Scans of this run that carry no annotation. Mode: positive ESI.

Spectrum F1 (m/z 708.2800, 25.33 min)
{"msms": [[265.203, 130], [285.699, 347], [316.371, 164], [345.947, 181], [350.243, 152], [357.959, 129], [373.194, 99], [374.445, 122], [385.395, 219], [408.244, 163], [421.668, 248], [442.530, 146], [507.366, 152], [518.320, 255], [541.223, 309], [549.113, 420], [590.207, 110], [591.074, 174], [604.033, 211], [609.179, 279], [620.463, 99], [624.477, 193], [635.365, 103], [638.334, 320], [638.899, 219], [641.009, 294], [646.287, 513], [651.960, 110], [661.699, 153], [663.300, 361], [664.415, 170], [665.445, 98], [678.509, 140], [680.405, 279], [690.204, 999], [691.221, 259]]}

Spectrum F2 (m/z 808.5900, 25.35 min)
{"msms": [[419.473, 168], [428.513, 161], [442.285, 122], [447.329, 99], [448.291, 78], [453.211, 60], [491.036, 107], [496.280, 63], [518.239, 239], [525.367, 168], [546.322, 100], [550.139, 57], [580.135, 82], [624.565, 137], [639.140, 45], [648.277, 55], [654.555, 46], [706.915, 129], [710.255, 242], [712.653, 114], [726.310, 254], [734.439, 328], [740.208, 268], [741.031, 70], [744.370, 38], [745.444, 56], [748.490, 99], [764.428, 256], [771.921, 337], [780.461, 40], [790.170, 999], [791.359, 74]]}

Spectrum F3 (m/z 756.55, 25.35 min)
{"msms": [[338.052, 236], [341.985, 107], [357.305, 353], [381.245, 217], [407.362, 340], [409.175, 169], [421.323, 102], [450.068, 143], [475.166, 123], [482.297, 69], [520.647, 229], [573.498, 467], [580.247, 101], [581.266, 153], [587.208, 73], [629.445, 75], [644.503, 70], [672.448, 123], [682.155, 147], [684.790, 108], [696.471, 638], [697.473, 999], [698.009, 158], [710.148, 120], [712.450, 83], [713.365, 116], [714.117, 118], [714.957, 94], [719.962, 205], [720.586, 297], [724.062, 128], [728.955, 256], [729.478, 198], [738.393, 651], [739.031, 435], [739.562, 235]]}

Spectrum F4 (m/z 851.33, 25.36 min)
{"msms": [[308.022, 145], [336.873, 88], [449.134, 556], [453.298, 102], [481.195, 176], [504.717, 165], [509.294, 236], [511.116, 125], [527.167, 272], [536.750, 70], [549.257, 416], [553.456, 814], [557.403, 394], [585.570, 415], [589.122, 292], [676.502, 358], [714.611, 338], [715.340, 277], [735.246, 386], [761.589, 490], [768.424, 299], [771.333, 533], [778.870, 110], [789.457, 129], [791.481, 272], [792.365, 257], [815.501, 257], [820.417, 35], [823.733, 316], [832.987, 999]]}

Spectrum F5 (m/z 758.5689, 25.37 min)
{"msms": [[265.000, 44], [272.152, 270], [280.994, 305], [323.094, 330], [418.136, 130], [424.190, 164], [519.810, 396], [527.360, 147], [539.392, 419], [588.150, 334], [591.120, 168], [613.120, 258], [621.152, 218], [629.281, 96], [630.496, 426], [632.698, 94], [639.425, 283], [652.221, 370], [660.036, 181], [660.618, 301], [677.035, 292], [714.364, 344], [720.696, 302], [739.945, 840], [740.471, 524], [741.174, 999], [742.614, 168]]}

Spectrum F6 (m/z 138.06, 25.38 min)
{"msms": [[58.901, 48], [68.967, 387], [93.860, 76], [95.082, 84], [96.892, 898], [103.948, 55], [110.008, 650], [119.956, 999], [120.921, 484]]}

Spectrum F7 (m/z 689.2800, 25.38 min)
{"msms": [[256.251, 155], [260.978, 204], [290.298, 289], [344.899, 260], [387.400, 194], [395.863, 151], [400.292, 188], [405.112, 173], [408.085, 160], [441.167, 274], [448.993, 234], [458.902, 175], [513.324, 491], [518.330, 291], [536.191, 168], [565.113, 155], [569.230, 226], [573.153, 286], [575.402, 205], [588.333, 325], [589.508, 214], [592.736, 219], [604.305, 484], [609.198, 161], [614.234, 179], [620.565, 272], [625.383, 716], [640.812, 272], [642.914, 647], [645.506, 561], [646.244, 246], [652.202, 250], [658.511, 383], [659.028, 166], [671.298, 999], [672.031, 258]]}

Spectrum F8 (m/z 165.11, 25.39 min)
{"msms": [[83.012, 184], [95.062, 35], [121.081, 33], [123.102, 234], [123.893, 541], [127.990, 39], [136.961, 157], [146.983, 176], [147.937, 999]]}

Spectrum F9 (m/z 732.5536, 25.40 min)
{"msms": [[257.917, 72], [316.161, 353], [321.163, 256], [338.289, 131], [359.112, 138], [392.948, 99], [428.307, 347], [434.125, 99], [464.713, 120], [474.283, 335], [476.465, 132], [478.446, 999], [496.214, 794], [512.965, 146], [515.281, 189], [542.280, 196], [551.004, 306], [582.409, 225], [595.715, 138], [612.281, 114], [616.869, 292], [656.975, 121], [664.500, 63], [688.090, 320], [692.809, 460], [713.964, 680]]}

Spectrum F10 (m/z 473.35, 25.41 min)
{"msms": [[151.128, 34], [208.044, 36], [226.161, 32], [251.135, 53], [314.174, 31], [347.359, 52], [387.056, 43], [394.101, 45], [402.315, 50], [405.164, 36], [410.476, 69], [411.388, 36], [413.266, 999], [414.088, 63], [414.929, 36], [415.461, 31], [417.227, 70], [423.140, 31], [427.074, 58], [428.164, 54], [429.345, 160], [430.706, 333], [431.349, 856], [437.284, 54], [442.252, 63], [443.120, 70], [444.957, 106], [446.479, 78], [453.120, 49], [453.658, 34], [454.305, 134], [455.147, 405], [456.097, 283], [463.877, 31]]}

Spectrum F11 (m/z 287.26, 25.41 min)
{"msms": [[108.063, 38], [155.159, 31], [159.932, 34], [162.803, 76], [170.126, 44], [175.942, 38], [184.138, 70], [187.199, 80], [190.158, 30], [191.237, 72], [199.131, 37], [203.165, 84], [203.955, 85], [204.933, 32], [207.065, 42], [213.117, 103], [214.129, 155], [216.127, 87], [217.202, 150], [227.180, 108], [228.000, 150], [229.192, 68], [232.200, 30], [241.262, 170], [242.059, 76], [243.291, 249], [244.021, 102], [245.211, 257], [246.152, 100], [255.020, 93], [257.292, 161], [259.266, 277], [260.214, 199], [266.169, 52], [269.110, 999], [270.284, 561]]}

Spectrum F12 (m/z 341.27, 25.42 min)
{"msms": [[133.175, 54], [146.951, 78], [156.007, 112], [163.204, 93], [174.102, 230], [187.100, 72], [201.008, 117], [220.947, 80], [229.134, 82], [237.053, 66], [241.277, 102], [251.027, 67], [255.259, 58], [256.119, 65], [258.151, 75], [259.029, 70], [267.138, 91], [272.980, 54], [278.252, 64], [281.026, 150], [282.117, 127], [284.353, 61], [295.164, 177], [296.118, 147], [297.187, 185], [298.025, 191], [299.117, 63], [300.278, 100], [306.358, 120], [309.142, 145], [310.290, 54], [312.033, 162], [313.341, 164], [323.166, 999], [324.157, 605], [326.101, 293]]}

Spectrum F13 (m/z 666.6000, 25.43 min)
{"msms": [[208.146, 135], [284.218, 61], [316.210, 71], [330.939, 179], [338.035, 95], [351.334, 57], [356.952, 86], [358.835, 78], [374.361, 77], [381.122, 64], [396.814, 151], [435.195, 105], [443.126, 90], [485.311, 198], [494.386, 209], [504.075, 209], [509.378, 60], [514.510, 89], [516.332, 109], [532.980, 202], [536.292, 86], [567.723, 132], [575.147, 112], [577.957, 73], [585.153, 144], [586.733, 123], [602.424, 623], [604.499, 144], [608.468, 91], [621.285, 235], [622.360, 121], [623.187, 131], [635.821, 89], [638.849, 149], [648.068, 226], [649.321, 999]]}

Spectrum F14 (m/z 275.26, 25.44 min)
{"msms": [[88.958, 192], [107.077, 651], [118.962, 54], [135.122, 71], [150.045, 92], [164.125, 85], [175.171, 76], [187.183, 93], [199.211, 65], [201.220, 84], [204.124, 94], [205.150, 103], [207.076, 52], [213.158, 61], [213.967, 57], [215.237, 274], [215.995, 161], [217.086, 191], [218.056, 170], [219.253, 59], [220.017, 58], [229.147, 333], [230.011, 207], [231.164, 199], [232.184, 92], [232.962, 141], [234.171, 50], [239.111, 52], [242.930, 90], [245.110, 146], [247.111, 384], [248.106, 128], [257.059, 999], [257.992, 429], [259.057, 62], [261.292, 123]]}

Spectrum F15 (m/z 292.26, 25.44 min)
{"msms": [[219.143, 999], [246.183, 40], [248.218, 57], [249.169, 34], [250.082, 56], [264.056, 70], [274.152, 245], [275.063, 159]]}

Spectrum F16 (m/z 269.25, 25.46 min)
{"msms": [[163.088, 53], [185.088, 42], [213.211, 51], [219.191, 365], [227.218, 44], [233.148, 53], [237.138, 999], [251.206, 181]]}

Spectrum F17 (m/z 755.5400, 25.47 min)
{"msms": [[571.480, 53], [572.439, 223], [693.182, 41], [695.164, 130], [696.269, 999], [696.897, 67], [697.628, 36], [710.502, 34], [719.486, 49], [737.152, 73]]}

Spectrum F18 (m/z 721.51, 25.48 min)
{"msms": [[342.025, 170], [363.204, 271], [379.039, 67], [390.335, 128], [391.303, 295], [407.064, 105], [409.258, 87], [421.032, 120], [427.152, 80], [440.335, 103], [496.297, 177], [521.065, 100], [531.112, 82], [535.934, 123], [545.407, 183], [551.480, 98], [559.143, 141], [571.202, 90], [593.615, 71], [603.655, 142], [607.515, 93], [639.323, 113], [640.658, 109], [642.072, 101], [645.737, 107], [660.829, 92], [661.477, 82], [673.320, 132], [678.978, 80], [685.799, 157], [688.535, 98], [691.617, 133], [692.965, 183], [694.203, 244], [703.188, 999], [704.216, 149]]}

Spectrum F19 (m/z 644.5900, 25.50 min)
{"msms": [[277.087, 121], [302.279, 125], [338.222, 141], [343.181, 83], [353.238, 79], [372.118, 84], [378.115, 309], [387.101, 104], [397.000, 137], [405.166, 82], [434.122, 80], [443.467, 191], [464.408, 249], [473.368, 135], [488.822, 152], [499.008, 177], [517.412, 200], [527.073, 108], [531.214, 137], [555.143, 130], [557.326, 126], [576.951, 88], [580.373, 79], [582.316, 145], [583.143, 172], [583.995, 108], [585.327, 106], [586.063, 100], [601.334, 249], [604.859, 299], [608.337, 507], [609.024, 281], [613.746, 206], [626.231, 87], [626.808, 999], [627.363, 140]]}

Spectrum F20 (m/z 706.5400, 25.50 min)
{"msms": [[246.984, 173], [277.026, 129], [281.339, 129], [340.378, 359], [347.060, 217], [371.866, 161], [391.062, 173], [406.282, 199], [409.076, 210], [437.167, 145], [439.288, 133], [455.115, 162], [458.255, 198], [489.256, 155], [492.422, 319], [499.432, 184], [502.450, 278], [526.399, 310], [531.024, 526], [572.452, 202], [573.463, 142], [574.104, 258], [575.044, 143], [578.088, 222], [584.368, 214], [630.715, 127], [634.089, 174], [639.035, 303], [642.508, 255], [643.275, 125], [646.240, 511], [649.393, 309], [661.089, 494], [662.447, 175], [688.347, 999], [689.366, 965]]}

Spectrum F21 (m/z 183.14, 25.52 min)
{"msms": [[80.995, 51], [84.016, 41], [84.910, 38], [100.958, 154], [104.971, 156], [109.095, 54], [120.071, 56], [123.113, 138], [123.939, 91], [125.117, 86], [138.086, 172], [139.135, 132], [140.045, 143], [140.896, 44], [141.906, 999], [155.061, 158], [165.115, 560], [166.024, 69], [168.064, 84]]}

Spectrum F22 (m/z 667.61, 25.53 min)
{"msms": [[284.183, 265], [337.149, 194], [358.076, 349], [363.205, 163], [370.081, 168], [371.019, 288], [382.978, 174], [388.055, 279], [419.141, 201], [451.092, 319], [454.399, 214], [458.255, 153], [468.121, 170], [500.392, 315], [523.330, 300], [524.413, 175], [527.513, 213], [539.452, 218], [547.479, 557], [577.420, 153], [583.211, 297], [585.133, 400], [605.206, 286], [609.200, 304], [611.135, 294], [612.447, 399], [620.802, 409], [621.657, 162], [623.235, 697], [630.808, 186], [636.008, 158], [640.513, 373], [649.156, 999], [649.819, 273], [650.388, 603], [651.618, 228]]}

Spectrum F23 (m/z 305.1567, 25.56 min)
{"msms": [[173.030, 41], [175.074, 38], [203.161, 50], [205.866, 34], [215.164, 41], [216.200, 33], [229.250, 44], [234.168, 49], [237.243, 34], [244.035, 87], [245.080, 98], [246.128, 58], [248.309, 43], [249.259, 71], [250.002, 61], [258.309, 37], [259.058, 116], [260.296, 60], [261.072, 145], [263.181, 101], [269.246, 76], [270.147, 35], [277.166, 136], [286.099, 162], [287.133, 999], [288.022, 183]]}

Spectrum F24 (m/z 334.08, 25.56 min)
{"msms": [[171.089, 100], [182.035, 57], [203.085, 59], [206.201, 116], [208.026, 69], [212.142, 74], [214.021, 56], [230.187, 73], [234.015, 62], [235.850, 149], [245.158, 72], [248.202, 90], [260.271, 80], [263.198, 70], [269.926, 70], [271.237, 116], [271.928, 175], [274.137, 120], [275.047, 268], [287.335, 144], [288.255, 341], [289.295, 214], [290.126, 289], [292.163, 67], [293.130, 78], [298.281, 152], [299.060, 122], [301.202, 73], [301.973, 59], [303.231, 106], [306.160, 260], [315.242, 445], [316.220, 999], [317.201, 211], [318.234, 69], [319.967, 69]]}

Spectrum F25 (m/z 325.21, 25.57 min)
{"msms": [[109.082, 49], [175.136, 31], [208.244, 86], [210.095, 30], [213.209, 41], [215.270, 48], [225.076, 30], [227.079, 42], [239.031, 35], [241.210, 39], [243.072, 33], [245.295, 32], [250.121, 31], [253.115, 58], [255.179, 30], [264.990, 87], [266.134, 51], [268.107, 282], [269.162, 999], [277.201, 45], [279.091, 126], [280.348, 51], [281.057, 113], [281.876, 59], [283.189, 78], [289.039, 137], [297.258, 105], [307.078, 677], [308.128, 127], [309.152, 57]]}

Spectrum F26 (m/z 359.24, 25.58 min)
{"msms": [[111.020, 43], [169.044, 80], [179.131, 52], [185.031, 84], [190.850, 93], [227.211, 43], [232.020, 49], [234.234, 56], [245.988, 49], [257.932, 50], [259.126, 81], [260.119, 60], [262.327, 51], [276.309, 51], [278.123, 55], [285.237, 40], [288.296, 67], [295.183, 94], [299.007, 47], [299.841, 47], [304.986, 55], [313.232, 133], [314.156, 52], [315.124, 211], [316.203, 132], [317.275, 64], [323.082, 131], [324.401, 63], [327.365, 47], [330.051, 47], [331.387, 77], [332.162, 89], [340.363, 166], [341.161, 999], [342.126, 325], [344.155, 101]]}

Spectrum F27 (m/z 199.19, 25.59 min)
{"msms": [[60.991, 42], [69.917, 57], [70.927, 50], [73.074, 47], [73.950, 69], [82.062, 63], [82.910, 172], [86.937, 62], [94.103, 87], [95.990, 168], [96.877, 177], [98.002, 162], [99.916, 35], [106.013, 64], [109.059, 44], [110.951, 852], [112.064, 136], [122.151, 201], [125.030, 104], [127.097, 180], [134.964, 58], [136.126, 49], [138.150, 44], [139.103, 116], [152.896, 259], [154.107, 136], [157.081, 350], [158.126, 139], [163.038, 41], [166.911, 69], [169.092, 123], [171.084, 342], [180.986, 999], [182.123, 88], [183.998, 34], [185.131, 79]]}

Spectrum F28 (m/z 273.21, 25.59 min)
{"msms": [[121.034, 60], [128.042, 35], [133.025, 31], [146.119, 31], [150.942, 30], [173.184, 42], [174.077, 31], [182.201, 56], [185.134, 111], [186.065, 48], [188.989, 36], [197.246, 39], [199.087, 363], [203.193, 38], [205.020, 54], [212.083, 80], [214.081, 218], [214.970, 71], [217.142, 132], [227.007, 85], [228.217, 104], [229.209, 191], [230.173, 54], [231.247, 181], [231.894, 133], [237.890, 31], [240.138, 36], [241.123, 999], [243.027, 94], [245.036, 206], [246.075, 56], [255.056, 774], [256.012, 202], [258.049, 40], [259.113, 77]]}

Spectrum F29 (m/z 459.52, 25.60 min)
{"msms": [[249.062, 116], [250.165, 57], [280.717, 58], [288.255, 59], [304.331, 57], [319.118, 66], [331.016, 57], [338.841, 73], [344.185, 64], [349.199, 65], [373.336, 65], [379.083, 69], [380.215, 72], [386.056, 66], [395.119, 169], [397.228, 102], [398.166, 64], [398.801, 100], [400.219, 110], [401.052, 77], [402.375, 62], [405.243, 129], [413.145, 130], [414.276, 190], [415.173, 271], [416.120, 286], [416.872, 68], [417.744, 117], [423.112, 98], [424.182, 76], [428.347, 63], [431.164, 194], [436.976, 56], [441.076, 999], [441.832, 74], [442.336, 360]]}

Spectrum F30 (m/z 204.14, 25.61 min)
{"msms": [[83.921, 38], [125.944, 755], [138.107, 119], [144.006, 67], [148.158, 69], [157.896, 30], [162.110, 88], [162.989, 77], [167.888, 421], [176.213, 93], [185.999, 999], [187.085, 54], [189.168, 81]]}

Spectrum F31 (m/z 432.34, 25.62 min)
{"msms": [[176.916, 40], [188.009, 61], [195.141, 36], [254.220, 31], [259.163, 33], [266.253, 53], [271.084, 30], [286.191, 55], [299.994, 35], [315.351, 45], [318.051, 47], [325.177, 37], [345.273, 53], [348.850, 66], [360.326, 91], [361.013, 56], [368.179, 53], [372.373, 61], [375.188, 94], [384.339, 119], [386.307, 114], [387.280, 63], [389.296, 138], [390.374, 69], [391.190, 231], [396.284, 41], [402.762, 88], [404.096, 75], [408.486, 31], [409.090, 86], [414.155, 999], [415.191, 222]]}

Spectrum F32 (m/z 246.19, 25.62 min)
{"msms": [[114.094, 55], [126.056, 67], [134.036, 70], [136.127, 32], [140.022, 31], [145.009, 35], [150.084, 45], [158.154, 45], [160.136, 41], [162.002, 76], [164.034, 61], [168.146, 154], [173.156, 33], [174.059, 73], [177.163, 50], [178.195, 37], [181.899, 44], [186.136, 97], [186.972, 35], [188.098, 89], [189.027, 60], [189.985, 344], [200.017, 165], [201.245, 72], [202.063, 143], [203.181, 114], [204.055, 169], [215.103, 213], [216.123, 129], [217.113, 86], [217.968, 269], [219.068, 82], [228.040, 999], [229.185, 357], [231.087, 175]]}

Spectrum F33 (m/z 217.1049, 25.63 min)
{"msms": [[82.028, 41], [105.956, 42], [114.999, 51], [117.055, 71], [127.054, 80], [129.963, 50], [134.159, 46], [140.165, 44], [142.991, 45], [145.148, 67], [147.069, 161], [148.949, 109], [155.054, 56], [156.177, 46], [158.094, 184], [159.160, 93], [159.914, 198], [161.047, 79], [161.944, 41], [171.070, 177], [172.133, 143], [173.091, 444], [174.134, 520], [175.180, 270], [175.904, 282], [180.914, 221], [184.787, 109], [186.958, 263], [187.932, 228], [189.141, 753], [190.188, 122], [199.025, 999], [199.967, 407], [201.026, 115], [202.199, 160], [203.025, 85]]}

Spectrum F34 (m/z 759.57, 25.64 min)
{"msms": [[320.293, 101], [341.257, 294], [357.117, 110], [383.238, 245], [391.071, 285], [402.278, 215], [409.136, 96], [416.086, 183], [429.108, 95], [435.118, 604], [453.218, 134], [456.014, 308], [465.225, 93], [481.288, 230], [483.145, 248], [497.142, 249], [518.413, 160], [523.167, 204], [553.260, 230], [558.257, 219], [569.474, 237], [639.392, 999], [677.311, 397], [679.280, 284], [684.832, 222], [698.220, 230], [701.076, 708], [701.614, 332], [715.335, 292], [724.228, 285], [726.949, 424], [740.404, 316], [741.036, 287], [741.738, 466], [742.298, 706], [744.562, 278]]}

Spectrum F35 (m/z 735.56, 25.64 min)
{"msms": [[263.219, 178], [317.127, 126], [318.210, 160], [318.917, 182], [338.318, 367], [348.979, 335], [379.368, 276], [390.866, 141], [430.293, 224], [431.946, 127], [461.121, 133], [470.242, 369], [493.078, 284], [522.418, 254], [523.043, 243], [571.116, 223], [599.756, 230], [618.544, 587], [631.448, 355], [637.010, 257], [646.364, 206], [653.362, 155], [656.540, 186], [657.072, 270], [661.127, 177], [661.752, 333], [666.887, 403], [673.068, 425], [675.526, 119], [678.993, 223], [689.090, 270], [691.351, 425], [699.230, 478], [716.622, 211], [717.198, 999], [717.905, 373]]}

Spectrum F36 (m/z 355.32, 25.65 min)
{"msms": [[171.960, 31], [186.089, 34], [213.202, 36], [227.976, 62], [231.232, 30], [255.249, 50], [256.269, 42], [268.093, 45], [269.220, 32], [270.885, 41], [276.205, 41], [283.102, 44], [287.059, 60], [292.029, 54], [293.235, 32], [295.005, 108], [296.179, 77], [297.159, 83], [298.105, 45], [307.185, 30], [309.253, 86], [310.296, 62], [311.136, 281], [312.220, 47], [312.796, 63], [313.302, 731], [314.184, 999], [319.133, 70], [327.037, 82], [328.168, 127], [331.079, 159], [332.115, 317], [336.337, 72], [337.132, 531], [338.096, 359], [340.209, 65]]}

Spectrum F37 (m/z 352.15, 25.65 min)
{"msms": [[114.093, 33], [191.141, 36], [193.163, 33], [209.876, 38], [222.990, 39], [224.165, 50], [234.124, 40], [237.153, 52], [252.193, 38], [255.309, 36], [264.136, 57], [268.207, 37], [278.269, 45], [280.006, 99], [284.206, 38], [289.214, 63], [291.191, 104], [292.022, 90], [293.112, 294], [293.927, 41], [305.304, 33], [306.212, 233], [307.170, 149], [308.067, 227], [309.119, 107], [310.320, 39], [311.077, 157], [319.150, 36], [320.272, 52], [324.001, 113], [333.147, 180], [334.021, 999], [335.185, 163], [336.151, 35], [337.078, 77], [338.095, 58]]}

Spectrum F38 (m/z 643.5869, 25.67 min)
{"msms": [[262.173, 236], [313.146, 191], [338.074, 95], [348.163, 136], [355.433, 142], [356.143, 100], [372.890, 97], [389.344, 167], [409.314, 140], [415.451, 102], [422.180, 256], [471.387, 209], [481.988, 153], [497.452, 226], [517.099, 134], [527.336, 156], [534.445, 341], [540.490, 111], [545.243, 146], [565.716, 153], [569.021, 105], [574.319, 98], [575.497, 113], [579.258, 114], [581.634, 241], [585.407, 115], [597.431, 106], [599.469, 680], [600.206, 244], [602.365, 534], [607.270, 258], [615.238, 133], [625.005, 999], [625.816, 373], [626.434, 195], [627.210, 227]]}

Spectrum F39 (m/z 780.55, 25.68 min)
{"msms": [[372.323, 226], [374.193, 179], [388.344, 227], [406.059, 316], [417.246, 174], [430.238, 296], [436.173, 142], [450.131, 334], [459.292, 156], [462.250, 228], [469.415, 170], [482.533, 227], [500.241, 172], [537.284, 153], [579.109, 304], [597.521, 618], [599.386, 256], [616.256, 279], [617.865, 197], [632.580, 128], [654.387, 376], [669.790, 154], [671.739, 157], [682.067, 456], [692.901, 204], [699.910, 261], [704.588, 299], [718.398, 209], [719.704, 234], [721.608, 852], [737.146, 310], [742.038, 188], [744.279, 165], [761.849, 256], [762.391, 856], [762.984, 999]]}

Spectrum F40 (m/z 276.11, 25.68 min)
{"msms": [[107.145, 53], [144.092, 45], [147.940, 32], [149.993, 38], [160.044, 31], [165.183, 45], [187.036, 51], [188.177, 45], [190.092, 65], [194.024, 49], [197.056, 54], [202.164, 71], [203.055, 102], [206.179, 54], [207.147, 32], [214.229, 47], [215.079, 84], [216.056, 199], [217.107, 85], [218.101, 121], [219.256, 40], [220.067, 60], [227.957, 43], [230.194, 90], [231.070, 76], [232.143, 276], [233.089, 75], [234.194, 56], [235.025, 31], [247.151, 102], [248.185, 190], [257.082, 111], [258.143, 999], [259.201, 119]]}

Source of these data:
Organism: Ircinia campana
MS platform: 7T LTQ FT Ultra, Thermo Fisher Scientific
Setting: near-shore hard bottom reef
Material: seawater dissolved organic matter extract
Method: reverse phase LC, positive ESI, FT-ICR
Treatment: inhalant reef water
Data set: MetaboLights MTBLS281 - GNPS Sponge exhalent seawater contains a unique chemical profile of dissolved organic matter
